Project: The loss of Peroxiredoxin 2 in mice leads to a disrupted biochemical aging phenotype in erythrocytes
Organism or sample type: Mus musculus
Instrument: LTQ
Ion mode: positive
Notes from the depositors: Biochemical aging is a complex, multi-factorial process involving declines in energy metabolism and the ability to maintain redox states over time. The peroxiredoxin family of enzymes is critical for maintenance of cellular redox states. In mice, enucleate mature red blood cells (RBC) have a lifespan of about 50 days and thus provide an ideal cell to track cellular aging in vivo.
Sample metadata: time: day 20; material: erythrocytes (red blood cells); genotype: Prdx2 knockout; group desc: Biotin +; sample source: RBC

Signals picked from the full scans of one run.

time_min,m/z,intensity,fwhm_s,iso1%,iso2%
5.30,279.0,5.2e5,1,18,-
5.30,852.9,1.9e5,2,-,-
5.30,301.2,1.2e5,4,-,-
5.30,718.9,1.2e5,3,29,-
5.30,750.3,8.3e4,9,60,-
5.30,295.3,7.0e4,2,-,-
5.30,792.3,1.2e5,13,-,-
5.30,450.0,7.9e4,5,-,-
5.31,434.8,3.3e5,3,-,-
5.31,399.2,2.2e5,2,-,-
5.31,274.1,1.1e5,2,23,-
5.31,394.5,1.0e5,5,-,-
5.31,421.2,1.3e5,2,-,-
5.31,411.6,1.1e5,11,-,-
5.31,458.1,9.9e4,2,-,-
5.33,727.3,6.8e4,2,-,-
5.34,381.2,8.6e4,3,-,-
5.35,768.3,1.5e5,11,58,-
5.35,756.4,1.5e5,5,50,-
5.35,376.1,1.4e5,2,-,-
5.35,400.2,7.9e4,2,-,-
5.35,273.2,7.0e4,9,-,-
5.36,290.1,2.5e5,2,22,25
5.36,804.5,2.0e5,7,-,-
5.36,300.1,8.5e4,6,-,-
5.36,344.1,8.1e4,3,-,-
5.37,550.7,1.9e5,1,44,-
5.37,385.3,8.2e4,2,32,-
5.37,785.5,7.5e4,3,40,26
5.38,304.1,2.8e5,2,22,-
5.38,380.0,2.1e5,2,-,-
5.38,382.2,7.5e4,4,-,-
5.38,309.2,7.1e4,2,-,-
5.38,782.4,5.2e5,5,49,17
5.38,396.1,2.3e5,38,-,-
5.39,436.1,6.9e4,3,-,-
5.40,348.1,9.0e4,2,-,-
5.40,489.2,7.9e4,6,-,-
5.41,810.9,2.8e5,1,-,-
5.41,417.3,2.5e5,3,-,-
5.41,805.5,2.0e5,6,65,-
5.41,426.1,1.4e5,6,-,-
5.41,430.4,1.1e5,7,-,-
5.41,431.4,1.0e5,6,-,-
5.41,826.8,1.0e5,2,46,-
5.41,453.9,1.0e5,14,-,-
5.41,412.0,9.7e4,4,-,-
5.41,824.5,7.8e4,4,-,-
5.41,427.2,7.4e4,9,-,-
5.42,472.2,7.4e4,2,43,-
5.42,413.3,6.7e4,7,-,-
5.42,429.3,1.1e5,6,-,-
5.43,444.0,9.0e4,3,-,-
5.43,835.4,7.4e4,3,-,-
5.44,502.2,1.9e5,4,42,20
5.44,812.5,1.9e5,5,33,-
5.44,811.4,1.6e5,2,-,-
5.44,825.4,6.5e4,4,-,-
5.44,470.2,6.4e4,2,-,-
5.44,778.4,8.7e4,11,54,-
5.44,810.5,6.9e4,4,-,-
5.45,318.0,2.4e5,2,23,-
5.45,468.1,1.1e5,4,41,-
5.45,772.5,8.5e4,5,55,-
5.46,130.2,1.1e5,22,-,-
5.46,546.3,1.4e5,2,53,-
5.46,634.4,1.4e5,2,-,-
5.46,590.4,1.4e5,2,41,13
5.46,834.5,1.1e5,7,-,-
5.46,678.3,8.3e4,2,-,-
5.46,328.1,7.2e4,7,-,-
5.47,324.1,2.0e5,3,-,-
5.47,458.2,1.6e5,2,44,-
5.47,414.2,1.6e5,3,39,-
5.47,463.4,1.3e5,2,-,-
5.47,507.4,1.2e5,2,23,15
5.47,370.2,9.4e4,2,-,-
5.47,407.4,6.8e4,12,-,-
5.47,828.4,6.5e4,2,-,-
5.47,794.5,6.5e4,8,-,-
5.48,307.0,1.5e6,2,18,4
5.48,323.4,4.7e5,2,-,-
5.48,329.2,4.3e5,2,28,-
5.48,365.8,3.9e5,3,28,-
5.48,634.7,1.6e5,2,33,-
5.48,629.3,1.3e5,3,35,-
5.48,635.5,1.2e5,2,-,-
5.48,322.3,1.0e5,2,-,-
5.48,436.1,6.5e4,4,-,-
5.48,470.2,9.1e4,2,-,-
5.48,365.3,8.0e4,5,-,-
5.48,375.3,7.9e4,2,-,-
5.49,391.1,1.4e5,17,-,-
5.49,394.5,1.2e5,9,-,-
5.49,744.5,7.9e4,5,66,-
5.51,679.4,1.0e5,5,-,-
5.51,680.1,5.4e5,4,64,13
5.51,102.2,4.7e5,23,-,-
5.52,663.3,4.0e5,4,46,14
5.52,722.2,3.6e5,4,47,15
